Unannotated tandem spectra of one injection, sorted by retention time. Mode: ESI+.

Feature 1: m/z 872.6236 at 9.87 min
872.6174  100
870.6097  11
813.6121  6
812.5851  13
760.4872  11
701.4743  3
379.1681  3
362.1610  4
360.1440  3
360.0623  3
344.1484  3
339.0976  3
334.1681  6
316.1651  3
289.1099  3
274.1506  3
270.1508  3
143.0573  3

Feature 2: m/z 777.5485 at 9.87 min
777.5540  100
775.5393  49
733.5507  8
721.5282  10
720.5260  44
719.5160  47
664.4334  9
594.3818  12
593.3735  29
580.3642  13
579.3624  13
493.2794  10
467.2250  9
453.2162  23
285.0914  9
267.0882  37
223.0998  9
177.0989  12

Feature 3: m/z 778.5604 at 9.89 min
778.5635  29
776.5272  17
775.5349  33
741.5007  24
721.5267  13
720.5198  45
719.5135  100
716.5177  10
651.5327  9
594.3737  18
593.3698  21
579.3661  13
467.2341  16
454.2200  13
453.2191  25
267.0871  24
249.0747  23
221.0772  10

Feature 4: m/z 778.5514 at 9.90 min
778.5613  66
776.5992  22
776.5511  29
775.5743  22
775.5279  56
741.4850  19
721.5251  23
720.5168  53
719.5211  100
593.3765  50
579.3524  35
467.2426  19
453.2159  39
332.1959  41
328.0793  19
327.0761  34
267.0867  55
265.0703  19

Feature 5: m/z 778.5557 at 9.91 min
778.5466  42
776.5725  29
775.5809  27
775.5463  17
774.6114  14
721.5128  15
720.5209  39
719.5162  100
594.3845  14
593.3702  37
580.3766  16
579.3528  26
555.4075  13
467.2542  12
327.0736  13
267.0887  13
251.0525  13
219.1827  17

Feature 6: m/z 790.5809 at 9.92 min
790.5751  100
787.5581  9
786.5730  14
733.5343  12
692.3032  8
678.4717  15
648.2557  8
576.3802  8
561.3557  9
548.3898  16
531.0388  8
518.2309  8
491.3513  9
369.2208  8
234.0853  10
217.1068  10
192.1145  8
177.0272  10

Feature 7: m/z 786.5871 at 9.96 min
786.5826  100
784.8226  3
784.6490  3
784.5624  16
742.5060  7
741.5017  3
678.4672  3
674.4621  7
672.4532  3
562.3383  5
491.3515  4
379.2336  3
220.1734  3
201.0229  3
195.0058  6
184.0742  8
127.1116  3
119.0834  3

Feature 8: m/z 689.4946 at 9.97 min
689.4955  100
687.5571  3
687.1310  3
579.3783  10
578.3770  17
577.3724  40
467.2627  6
465.2351  8
449.2507  6
397.3177  3
391.3270  4
276.1682  3
269.0565  3
249.1076  3
240.0419  3
239.0562  3
146.1762  3
146.0664  3

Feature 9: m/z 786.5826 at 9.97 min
786.5859  100
784.5685  18
783.5460  3
743.5004  6
742.4922  6
741.4786  4
678.4638  4
675.4683  5
674.4531  15
672.4399  5
619.4305  4
563.3456  3
544.3342  3
301.1744  3
262.2508  5
247.1554  5
195.0047  4
184.0752  5

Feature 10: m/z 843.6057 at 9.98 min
843.6063  100
840.6339  17
839.6290  12
791.3331  8
785.5780  7
784.5991  7
783.5876  21
761.6017  7
761.5010  7
732.4806  7
691.5178  10
442.1712  7
305.2056  8
303.1511  8
287.0858  8
172.1190  7
135.1133  7
124.0913  7

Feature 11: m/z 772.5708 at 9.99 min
772.5673  100
577.4104  9
575.4884  9
574.5510  7
521.3576  10
519.3715  10
444.6544  8
391.2784  45
383.3231  8
355.0408  10
349.2437  8
336.1405  9
335.2170  50
332.1508  9
222.1625  17
207.1360  12
195.0008  9
133.1026  8

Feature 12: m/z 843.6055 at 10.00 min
843.6006  100
841.9079  7
840.6346  8
839.6393  7
784.5777  16
783.5826  30
761.5806  11
740.5693  7
691.5006  14
672.5771  8
620.2907  7
389.2887  9
306.1443  8
305.1544  12
263.0192  11
173.0717  8
127.0580  7
117.9605  8

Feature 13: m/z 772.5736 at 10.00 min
772.5740  100
771.0215  10
660.4494  11
595.4544  12
519.3624  14
487.1606  12
396.2730  12
392.2832  20
391.2850  26
369.3052  10
335.2249  21
299.1615  14
223.1559  12
222.1543  13
184.1224  10
184.0688  16
181.0841  10
173.1279  10

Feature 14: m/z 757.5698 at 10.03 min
757.5737  100
755.5221  14
755.4240  3
754.5652  2
646.4497  2
645.4458  13
583.4506  2
544.3655  2
543.3794  3
533.3221  2
516.3846  3
515.3843  5
432.2347  4
431.2541  6
403.2579  2
390.3867  2
361.2123  2
184.0736  3

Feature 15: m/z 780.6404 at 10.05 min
742.4963  34
741.5015  96
735.5797  22
734.5348  45
733.5275  51
720.5990  23
720.5358  31
719.5232  82
594.3905  20
593.3725  39
522.3814  32
521.3954  56
493.3969  50
467.2391  20
391.2562  100
327.0777  32
273.1263  25
135.0058  20

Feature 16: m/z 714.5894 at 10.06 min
581.9865  3
545.4609  7
524.4757  9
523.6050  3
523.4729  26
401.2054  3
295.1191  4
242.0728  5
241.0670  3
239.0530  5
221.0432  6
197.0754  3
195.0015  100
176.9941  5
169.0473  5
138.0927  3
109.0845  3
97.1023  7

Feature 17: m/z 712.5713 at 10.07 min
537.4939  20
523.4784  93
523.3533  22
519.3477  20
499.4088  17
486.3628  17
300.2635  17
257.0762  20
241.0763  20
239.0580  19
221.0439  29
195.0018  100
181.0829  17
177.1629  18
155.0060  20
149.0606  60
134.9834  26
95.0819  32

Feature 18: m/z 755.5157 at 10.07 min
755.5110  100
753.5604  11
753.4736  14
751.5147  8
726.2409  8
667.4330  8
658.4208  7
646.0873  10
575.4171  8
544.3658  9
465.3453  11
420.2194  7
406.3131  8
393.3577  8
355.2512  10
299.2628  7
149.1339  16
109.0887  7

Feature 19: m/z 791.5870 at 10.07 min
791.5771  100
789.5383  46
788.5828  20
787.5872  13
766.0345  13
755.5585  13
733.5356  34
678.4272  13
593.3796  16
523.4664  30
433.2982  17
302.9810  14
300.3724  12
284.9751  14
246.9434  17
158.1296  14
149.1295  14
131.0834  14

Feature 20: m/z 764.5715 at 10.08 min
764.5787  15
762.5074  14
719.5143  100
621.5051  13
593.3810  20
584.7591  13
580.3578  22
579.3541  13
508.2260  16
497.2373  20
478.2844  14
476.2437  12
469.2054  12
453.2196  23
337.1460  13
318.1437  16
245.2197  15
97.0617  16

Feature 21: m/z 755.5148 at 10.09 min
755.5079  100
753.6347  6
753.4702  9
751.5632  6
691.5974  11
641.4992  6
523.4714  13
441.2328  6
433.3209  6
432.2899  8
408.2630  7
281.1418  11
216.1509  9
215.1521  10
194.9966  15
165.0861  7
157.1278  8
115.0724  6

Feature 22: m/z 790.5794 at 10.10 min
790.5797  100
788.5993  8
788.0501  5
786.5607  8
733.5220  6
678.4639  9
576.3938  4
548.3564  4
524.4884  7
523.4747  5
477.2914  4
421.3664  3
385.8593  3
349.1992  4
320.0589  4
299.2597  5
238.0762  4
127.0692  4

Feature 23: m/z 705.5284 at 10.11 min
705.5186  100
703.4913  13
645.4982  9
640.4894  11
592.3955  10
563.4324  12
533.3910  17
401.2767  13
362.0669  10
344.2954  10
294.9863  9
268.1386  16
248.2047  12
225.0434  10
167.9916  18
157.0987  9
151.1498  11
124.9351  12

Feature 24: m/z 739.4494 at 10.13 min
739.4438  100
737.5444  11
736.5269  8
722.4375  10
721.4248  8
592.4485  15
524.4799  20
523.4736  42
497.2298  10
475.2419  9
415.4306  8
401.2079  12
382.1553  9
324.2323  8
287.2094  13
248.1234  8
216.9824  9
198.9749  82

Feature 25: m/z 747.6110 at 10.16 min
747.6054  100
745.5700  15
744.8566  6
733.5256  6
574.4866  6
552.5160  8
551.4855  8
467.3152  5
425.1787  5
415.2651  5
343.2108  5
237.1115  5
195.0028  54
183.1127  6
179.0643  5
175.1429  6
159.1144  5
123.1157  7

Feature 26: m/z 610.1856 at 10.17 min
418.9951  12
415.0316  24
401.9819  21
400.9804  17
356.0674  51
355.0716  100
344.9723  18
333.2077  21
299.0616  43
285.0067  37
281.0518  23
266.9925  44
240.0935  30
239.0965  35
222.0849  19
221.0843  21
167.0589  30
149.0434  22

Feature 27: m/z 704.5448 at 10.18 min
704.5361  67
591.3817  24
546.4137  33
480.2887  19
462.2853  46
435.2859  30
434.2903  86
351.1621  30
350.1600  36
322.1656  100
305.1626  23
304.1535  84
286.1416  66
276.1585  36
263.1241  23
245.1179  25
190.1293  18
188.1084  18

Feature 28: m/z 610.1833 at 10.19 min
490.0312  15
419.9932  11
401.9828  12
400.9847  29
357.0630  21
356.0761  31
355.0687  100
335.2161  12
326.9706  17
300.0649  19
285.0072  40
281.0470  20
266.9894  12
239.0942  22
231.1725  11
221.0866  17
185.0386  11
149.0476  22

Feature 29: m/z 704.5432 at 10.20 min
704.5480  66
645.4924  24
592.4061  28
591.3893  33
462.2875  50
434.2907  58
388.2763  20
350.1585  57
322.1600  100
305.1484  26
304.1529  88
287.1429  22
286.1432  61
276.1617  30
261.1781  21
245.1151  56
190.1186  23
145.1071  22

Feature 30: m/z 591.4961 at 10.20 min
591.4968  100
589.5459  17
589.5021  11
589.4106  11
588.4052  22
573.4001  11
549.4080  14
509.9732  13
461.3262  14
461.0306  12
432.2268  12
373.2299  11
365.1716  20
345.1807  10
279.0830  17
187.0180  19
181.0728  14
117.9622  16

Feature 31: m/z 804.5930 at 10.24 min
804.5981  100
802.8865  8
802.5889  8
764.5291  9
739.4447  16
692.4667  15
691.4735  10
683.4108  9
604.4565  8
432.2590  9
409.2684  10
334.2135  8
316.2128  10
255.2155  8
228.9679  10
184.0793  10
152.1078  9
146.9791  8

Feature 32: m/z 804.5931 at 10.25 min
804.5932  100
802.5496  21
801.6202  15
801.5410  15
739.4460  23
693.4659  15
692.4751  16
647.4912  20
606.4921  20
571.4766  14
545.3753  15
523.4580  18
523.0460  18
392.2307  14
245.2261  15
233.1084  16
160.9764  29
122.1050  24

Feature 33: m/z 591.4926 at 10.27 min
591.4902  100
589.5340  15
589.4899  7
589.3615  7
565.2742  13
546.2224  8
482.9774  6
429.1490  8
427.2222  6
425.4228  6
345.1754  7
335.2492  15
310.3336  7
310.3089  10
286.0244  9
273.2448  9
221.1572  9
215.0286  8

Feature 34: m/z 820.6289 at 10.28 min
820.6276  100
818.6109  11
817.6259  14
776.5435  10
739.4941  20
727.1105  10
688.5030  10
537.4713  10
519.3663  12
507.1830  9
493.1423  13
483.2674  9
266.9344  13
233.0497  10
207.1203  9
171.1040  9
133.9726  9
117.0673  10

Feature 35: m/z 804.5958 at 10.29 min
804.6011  100
802.8809  54
800.7179  14
739.4572  42
692.4744  20
650.4104  17
648.5038  21
564.3733  14
464.3737  19
428.2883  14
386.2395  15
379.2075  19
365.0235  18
284.9734  20
231.2123  19
211.0797  15
198.9902  20
198.9736  20

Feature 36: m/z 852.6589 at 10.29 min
852.6582  100
850.7468  24
849.7695  13
815.5315  14
785.9129  11
784.4750  13
781.5130  13
768.4881  20
709.1611  12
649.1287  13
496.1993  12
475.2534  15
352.2940  12
279.0766  11
227.0145  13
205.0430  18
109.0654  17
105.0766  15

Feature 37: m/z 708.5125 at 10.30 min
706.6067  13
705.5345  10
664.4628  33
663.4549  77
653.5006  9
609.3876  21
608.3940  20
607.3939  94
553.3409  10
552.3306  29
551.3267  100
496.2723  26
495.2643  59
440.2111  12
439.2002  13
299.1630  11
247.2393  8
155.0905  11

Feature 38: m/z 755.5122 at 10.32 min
755.5090  100
753.5778  12
752.5511  18
751.5123  11
722.3834  15
693.9313  12
692.4259  21
691.9119  25
687.4831  15
687.4443  11
686.4434  63
685.4349  77
647.4301  30
600.6416  11
415.2222  18
214.9445  14
198.9643  14
194.9970  19

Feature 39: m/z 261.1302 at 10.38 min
261.1310  100
259.1911  10
190.8748  15
176.0822  17
162.1041  10
116.0953  5

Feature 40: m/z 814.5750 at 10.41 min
812.6020  51
811.5892  79
766.9945  48
763.1453  76
745.4211  54
697.3269  52
686.4041  70
648.6642  51
607.4283  55
409.2220  59
321.2435  58
304.0776  49
212.9879  53
184.0704  79
155.1654  57
154.1462  100
150.0857  80
118.0836  68

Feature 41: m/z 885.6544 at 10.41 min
885.6509  100
882.6804  9
827.5603  7
751.2643  7
717.5093  7
607.3632  8
603.1545  7
429.2185  8
385.9778  7
295.1220  7
255.0079  8
226.9534  7
223.1551  10
217.0996  8
208.1348  12
194.9880  9
189.1653  7
178.1675  9

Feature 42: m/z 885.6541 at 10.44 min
885.6414  100
883.3601  19
867.5714  21
726.9993  18
718.4851  20
717.4504  16
712.5530  40
607.2769  18
593.2871  20
531.2334  18
392.9622  17
309.1535  16
198.0059  20
196.9666  20
196.0134  19
175.1291  16
163.0724  18
151.0405  17

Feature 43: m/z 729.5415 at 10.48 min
729.5415  18
727.9855  4
727.4912  11
725.7028  3
688.4319  5
687.4449  20
686.5244  4
686.4391  62
685.4362  100
685.3679  7
594.4392  4
476.2410  5
434.3072  11
433.3101  34
327.0779  6
279.1436  3
196.1055  4
134.9795  4

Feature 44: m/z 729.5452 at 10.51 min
727.5212  6
727.4713  7
711.5684  6
710.2530  6
687.4427  10
686.4396  59
685.4365  100
676.0317  6
665.5812  12
536.4724  5
434.3080  22
433.3041  33
319.2253  10
293.2050  6
264.9268  5
195.0057  9
173.0221  5
118.9982  8

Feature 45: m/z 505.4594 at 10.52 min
505.4590  100
503.4833  6
503.4472  6
503.4071  4
503.2928  11
457.2736  6
415.2466  6
411.2654  4
400.2355  6
393.2278  3
329.0624  3
234.1376  3
129.9943  8
117.9589  4

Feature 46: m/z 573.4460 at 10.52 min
571.5011  6
552.5198  6
515.5350  6
506.4550  38
505.4572  100
505.4046  7
476.4858  7
468.1957  12
457.3733  11
446.3451  8
445.4225  8
328.9939  6
312.3390  10
302.2381  7
285.0070  9
259.1546  9
217.0281  11
168.0020  12

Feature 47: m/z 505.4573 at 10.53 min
505.4603  100
502.5485  8
502.4268  5
473.4218  5
463.8085  6
404.9411  5
404.8034  5
392.3333  4
368.9905  8
302.9568  4
191.9734  7
173.0925  13
169.0125  6
147.1302  8
119.9611  10
117.9594  5

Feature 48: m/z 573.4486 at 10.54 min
571.4953  18
571.3994  9
570.4914  11
508.4805  8
507.3889  10
506.4646  41
506.4085  11
505.5375  12
505.4523  100
496.0770  10
304.1815  9
288.1833  8
261.1832  13
260.0028  14
177.0690  9
161.0922  16
149.1332  11
115.9683  16

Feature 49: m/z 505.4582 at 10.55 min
505.4587  100
503.3345  5
503.2753  6
503.2273  7
458.9209  5
457.2812  3
412.9420  6
352.3004  5
326.7369  5
279.1513  5
240.1282  5
168.0099  12
115.9652  12

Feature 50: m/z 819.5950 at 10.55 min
819.5950  100
817.6378  25
817.5864  25
816.5637  27
805.0183  8
735.4198  8
707.4886  8
603.3714  10
596.3530  10
578.3534  10
534.1640  8
505.4554  11
327.3690  11
322.9634  8
303.0251  8
281.2695  10
232.9142  12
176.0694  10

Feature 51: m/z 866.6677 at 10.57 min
866.6606  100
862.3947  6
782.5049  5
701.8851  4
646.9711  5
640.0228  5
637.3856  4
575.4029  6
528.3218  4
454.3276  4
453.1916  4
378.2650  4
351.2166  4
311.1144  9
241.0898  5
206.1705  4
173.0740  5
161.0157  5

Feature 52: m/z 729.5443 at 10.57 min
729.5394  78
727.9462  9
727.4918  10
687.4460  26
686.4337  60
685.5424  9
685.4343  75
618.4277  8
615.4843  8
503.0840  7
435.3132  10
434.3132  29
433.3059  100
354.1273  9
317.0980  7
257.1510  7
247.1831  7
195.0009  10

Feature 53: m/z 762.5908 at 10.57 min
762.5819  100
698.5369  11
652.4581  12
650.4585  14
607.4709  25
606.4523  27
593.4398  11
498.4261  11
477.0254  10
448.3480  16
423.2325  11
263.1614  10
250.1376  11
185.0111  13
164.0100  10
157.1030  10
101.0702  10
101.0245  10

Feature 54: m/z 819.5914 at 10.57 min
819.6015  100
817.5786  42
751.5533  7
749.5793  7
707.4639  16
707.0928  8
662.5336  9
651.5636  7
650.4554  9
577.3307  8
528.2057  6
477.1325  7
439.2729  8
437.1554  10
380.1628  7
301.2106  13
163.1470  7
147.0262  8

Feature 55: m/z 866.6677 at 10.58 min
866.6677  100
864.7381  4
864.5858  6
822.2458  4
739.4462  5
705.9753  4
686.8130  5
642.4858  5
635.4702  5
611.4385  7
548.4142  6
528.3088  4
500.3125  4
293.1629  6
276.0233  4
247.0288  5
206.1216  4
201.0582  4

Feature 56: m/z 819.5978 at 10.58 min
819.5984  100
817.5760  16
817.2256  6
816.5548  17
773.3665  8
743.5085  7
739.4453  7
693.4939  7
687.4706  8
685.4465  6
635.0667  6
631.9637  7
555.2202  6
464.1952  6
341.0389  6
185.1174  7
170.9665  6
125.0838  10

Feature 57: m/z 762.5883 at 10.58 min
762.5842  100
759.6160  11
759.5654  19
703.5550  11
606.4689  13
604.4535  17
599.5063  13
521.3259  12
495.3494  12
382.2438  10
368.2841  11
336.2202  20
316.1946  10
262.1489  10
235.1562  10
210.1305  10
173.0042  10
101.0722  11

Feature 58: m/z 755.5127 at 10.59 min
755.5230  100
753.5568  11
714.4225  10
684.3375  10
623.0133  11
616.5076  13
563.0159  9
513.4219  10
492.4492  13
451.3586  9
343.2025  11
279.2204  13
275.2727  14
198.9787  11
194.9870  11
190.9723  10
144.0877  11
123.1162  9

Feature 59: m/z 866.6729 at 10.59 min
866.6718  100
864.4752  6
805.5300  6
740.4572  6
737.4859  5
727.9692  5
721.5983  6
721.5100  6
578.8015  7
577.4136  5
570.8948  8
473.4529  5
372.1877  7
341.0165  7
335.1875  6
223.0830  8
195.0074  9
170.9556  5

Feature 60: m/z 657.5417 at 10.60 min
657.5473  20
655.6057  9
655.4223  11
614.5238  8
613.4478  8
612.5491  12
567.4832  8
546.3737  17
531.2848  8
381.2075  9
380.2482  16
379.2435  100
379.2031  17
353.1654  8
349.2141  11
348.2651  8
343.2336  9
331.2213  9

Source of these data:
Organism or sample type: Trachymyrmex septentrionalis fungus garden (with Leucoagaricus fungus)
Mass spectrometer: maXis
Run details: extract: dichloromethane-methanol 2:1; method: UPLC C18 reversed phase, maXis Q-TOF, ESI positive; latitude and longitude as deposited: 34.92 N, 79.35 W; setting: North Carolina (colony collection site); material: fungus garden; health: healthy
Project: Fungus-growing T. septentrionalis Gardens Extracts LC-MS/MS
